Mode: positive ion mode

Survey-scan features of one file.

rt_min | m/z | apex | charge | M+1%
15.69 | 674.632 | 3.3e1 | - | -
15.69 | 615.562 | 3.0e1 | - | -
15.69 | 585.523 | 1.7e1 | - | -
15.69 | 630.590 | 5.7e1 | - | -
15.69 | 101.008 | 2.5e1 | - | -
15.69 | 668.588 | 2.1e1 | - | -
15.69 | 665.666 | 1.9e1 | - | -
15.69 | 963.563 | 1.0e1 | - | -
15.70 | 145.956 | 4.9e1 | - | -
15.70 | 547.489 | 3.0e1 | - | -
15.70 | 442.434 | 1.7e1 | - | -
15.70 | 703.663 | 1.7e1 | - | -
15.70 | 136.017 | 1.2e1 | - | -
15.70 | 224.986 | 1.0e1 | - | -
15.71 | 512.508 | 6.6e1 | - | -
15.71 | 113.014 | 5.9e1 | - | -
15.71 | 504.459 | 2.6e1 | - | -
15.72 | 567.558 | 5.5e1 | - | -
15.72 | 589.548 | 3.4e1 | - | -
15.72 | 101.507 | 2.8e1 | - | -
15.72 | 533.486 | 2.6e1 | - | -
15.72 | 495.455 | 2.1e1 | - | -
15.73 | 591.560 | 5.1e1 | - | -
15.73 | 658.605 | 4.1e1 | - | -
15.73 | 226.947 | 3.5e1 | - | -
15.73 | 583.592 | 3.1e1 | - | -
15.73 | 480.447 | 3.1e1 | - | -
15.73 | 529.355 | 2.9e1 | - | -
15.73 | 143.064 | 2.7e1 | - | -
15.73 | 470.470 | 2.6e1 | - | -
15.73 | 704.699 | 2.6e1 | - | -
15.73 | 306.893 | 1.8e1 | - | -
15.73 | 720.751 | 1.4e1 | - | -
15.74 | 648.630 | 6.3e1 | - | -
15.74 | 577.550 | 5.1e1 | - | -
15.74 | 609.610 | 4.2e1 | - | -
15.75 | 614.558 | 5.4e1 | - | -
15.75 | 629.570 | 2.9e1 | - | -
15.75 | 140.958 | 1.6e1 | - | -
15.75 | 546.492 | 6.3e1 | - | -
15.75 | 523.500 | 3.9e1 | - | -
15.75 | 513.508 | 2.9e1 | - | -
15.75 | 700.649 | 2.5e1 | - | -
15.75 | 557.457 | 1.2e1 | - | -
15.75 | 429.294 | 1.1e1 | - | -
15.76 | 632.599 | 6.3e1 | - | -
15.76 | 647.623 | 3.8e1 | - | -
15.76 | 601.413 | 2.7e1 | - | -
15.76 | 142.988 | 2.7e1 | - | -
15.76 | 700.662 | 2.6e1 | - | -
15.76 | 573.384 | 2.1e1 | - | -
15.76 | 507.474 | 2.1e1 | - | -
15.76 | 443.324 | 1.8e1 | - | -
15.76 | 490.450 | 1.5e1 | - | -
15.77 | 678.668 | 4.1e1 | - | -
15.77 | 440.407 | 1.6e1 | - | -
15.77 | 454.438 | 1.6e1 | - | -
15.77 | 615.391 | 1.5e1 | - | -
15.77 | 105.954 | 1.4e1 | - | -
15.78 | 624.629 | 6.7e1 | - | -
15.78 | 674.644 | 5.4e1 | - | -
15.78 | 494.460 | 4.4e1 | - | -
15.78 | 413.272 | 3.4e1 | - | -
15.78 | 478.430 | 2.9e1 | - | -
15.78 | 509.475 | 2.7e1 | - | -
15.78 | 724.683 | 1.6e1 | - | -
15.78 | 100.957 | 1.3e1 | - | -
15.79 | 407.322 | 6.4e1 | 1 | 32
15.79 | 658.618 | 5.1e1 | - | -
15.79 | 549.507 | 4.6e1 | - | -
15.79 | 541.537 | 4.1e1 | - | -
15.79 | 633.592 | 4.1e1 | - | -
15.79 | 686.643 | 3.8e1 | - | -
15.79 | 600.402 | 3.3e1 | - | -
15.79 | 413.260 | 2.7e1 | - | -
15.79 | 661.636 | 2.7e1 | - | -
15.79 | 101.504 | 2.2e1 | - | -
15.79 | 495.471 | 2.0e1 | - | -
15.79 | 472.481 | 1.8e1 | - | -
15.79 | 543.552 | 1.7e1 | - | -
15.79 | 245.883 | 1.6e1 | - | -
15.80 | 560.509 | 6.6e1 | - | -
15.80 | 157.081 | 6.5e1 | - | -
15.80 | 182.963 | 5.6e1 | - | -
15.80 | 605.580 | 4.2e1 | - | -
15.80 | 589.553 | 3.9e1 | - | -
15.80 | 555.564 | 3.8e1 | - | -
15.80 | 672.640 | 3.6e1 | - | -
15.80 | 395.217 | 5.7e1 | - | -
15.80 | 662.641 | 5.2e1 | - | -
15.80 | 546.486 | 5.0e1 | - | -
15.80 | 583.582 | 4.1e1 | - | -
15.80 | 656.610 | 3.2e1 | - | -
15.80 | 521.483 | 2.8e1 | - | -
15.81 | 551.517 | 5.5e1 | - | -
15.81 | 623.613 | 4.4e1 | - | -
15.81 | 569.564 | 4.2e1 | - | -
15.81 | 637.637 | 3.7e1 | - | -
15.81 | 601.544 | 3.1e1 | - | -
15.81 | 616.400 | 1.5e1 | - | -
15.81 | 669.617 | 1.2e1 | - | -
15.81 | 715.177 | 1.2e1 | - | -
15.82 | 607.594 | 5.7e1 | - | -
15.82 | 595.584 | 4.6e1 | - | -
15.82 | 642.582 | 3.9e1 | - | -
15.82 | 354.188 | 2.2e1 | - | -
15.82 | 186.146 | 1.4e1 | - | -
15.82 | 137.964 | 1.1e1 | - | -
15.82 | 733.735 | 1.1e1 | - | -
15.83 | 650.649 | 6.4e1 | - | -
15.83 | 625.628 | 3.4e1 | - | -
15.83 | 468.446 | 2.1e1 | - | -
15.83 | 559.487 | 2.1e1 | - | -
15.83 | 466.439 | 2.1e1 | - | -
15.83 | 138.975 | 2.0e1 | - | -
15.83 | 401.299 | 1.0e1 | - | -
15.84 | 638.643 | 5.0e1 | - | -
15.84 | 939.563 | 3.8e1 | - | -
15.84 | 718.707 | 1.8e1 | - | -
15.85 | 646.605 | 6.6e1 | - | -
15.85 | 508.477 | 6.6e1 | - | -
15.85 | 586.528 | 4.9e1 | - | -
15.85 | 571.483 | 2.1e1 | - | -
15.85 | 452.412 | 1.5e1 | - | -
15.86 | 648.622 | 6.5e1 | - | -
15.86 | 141.980 | 5.6e1 | - | -
15.86 | 563.524 | 4.4e1 | - | -
15.86 | 485.334 | 2.7e1 | - | -
15.86 | 478.423 | 1.6e1 | - | -
15.86 | 664.654 | 5.7e1 | - | -
15.86 | 607.585 | 5.2e1 | - | -
15.86 | 572.515 | 3.5e1 | - | -
15.86 | 689.657 | 1.8e1 | - | -
15.86 | 485.489 | 1.4e1 | - | -
15.87 | 496.475 | 5.7e1 | - | -
15.87 | 690.674 | 5.1e1 | - | -
15.87 | 546.497 | 4.7e1 | - | -
15.87 | 628.578 | 4.1e1 | - | -
15.87 | 932.620 | 3.5e1 | 1 | 86
15.87 | 143.066 | 2.9e1 | - | -
15.87 | 675.659 | 1.8e1 | - | -
15.87 | 708.732 | 1.3e1 | - | -
15.88 | 617.584 | 3.3e1 | - | -
15.88 | 243.880 | 2.4e1 | - | -
15.88 | 101.506 | 1.8e1 | - | -
15.88 | 531.376 | 1.8e1 | - | -
15.88 | 940.588 | 1.7e1 | - | -
15.89 | 574.525 | 6.5e1 | - | -
15.89 | 595.596 | 5.9e1 | - | -
15.89 | 579.559 | 5.7e1 | - | -
15.89 | 482.462 | 4.9e1 | - | -
15.89 | 499.496 | 2.3e1 | - | -
15.89 | 519.476 | 1.4e1 | - | -
15.90 | 526.527 | 6.1e1 | - | -
15.90 | 662.651 | 6.1e1 | - | -
15.90 | 599.399 | 5.2e1 | - | -
15.90 | 658.617 | 4.6e1 | - | -
15.90 | 617.409 | 3.3e1 | 1 | 49
15.90 | 690.659 | 2.5e1 | - | -
15.90 | 339.346 | 1.8e1 | - | -
15.91 | 610.604 | 6.2e1 | - | -
15.91 | 567.550 | 6.1e1 | - | -
15.91 | 593.571 | 6.0e1 | - | -
15.91 | 570.570 | 3.0e1 | - | -
15.91 | 110.016 | 1.8e1 | - | -
15.91 | 708.650 | 1.7e1 | - | -
15.91 | 581.573 | 5.4e1 | - | -
15.91 | 637.624 | 4.5e1 | - | -
15.91 | 619.603 | 3.9e1 | - | -
15.91 | 688.666 | 3.8e1 | - | -
15.91 | 158.961 | 3.8e1 | - | -
15.91 | 186.978 | 3.4e1 | - | -
15.91 | 511.493 | 3.2e1 | - | -
15.91 | 677.655 | 2.9e1 | - | -
15.91 | 657.609 | 2.7e1 | - | -
15.91 | 136.020 | 1.6e1 | - | -
15.92 | 539.533 | 4.4e1 | - | -
15.92 | 551.537 | 4.4e1 | - | -
15.92 | 577.541 | 3.9e1 | - | -
15.92 | 537.514 | 3.7e1 | - | -
15.92 | 561.509 | 3.3e1 | - | -
15.92 | 141.956 | 3.0e1 | - | -
15.92 | 500.496 | 2.7e1 | - | -
15.92 | 633.392 | 2.1e1 | - | -
15.92 | 529.525 | 1.5e1 | - | -
15.93 | 510.489 | 5.8e1 | - | -
15.93 | 646.612 | 5.6e1 | - | -
15.93 | 546.489 | 5.1e1 | - | -
15.93 | 614.543 | 5.0e1 | - | -
15.93 | 441.310 | 4.4e1 | - | -
15.93 | 521.470 | 2.9e1 | - | -
15.93 | 645.588 | 2.8e1 | - | -
15.93 | 142.990 | 2.8e1 | - | -
15.93 | 700.654 | 2.8e1 | - | -
15.93 | 527.524 | 2.5e1 | - | -
15.93 | 720.702 | 2.5e1 | - | -
15.93 | 471.320 | 1.6e1 | - | -
15.93 | 533.478 | 1.5e1 | - | -
15.93 | 641.557 | 1.0e1 | - | -
15.94 | 600.543 | 5.3e1 | - | -
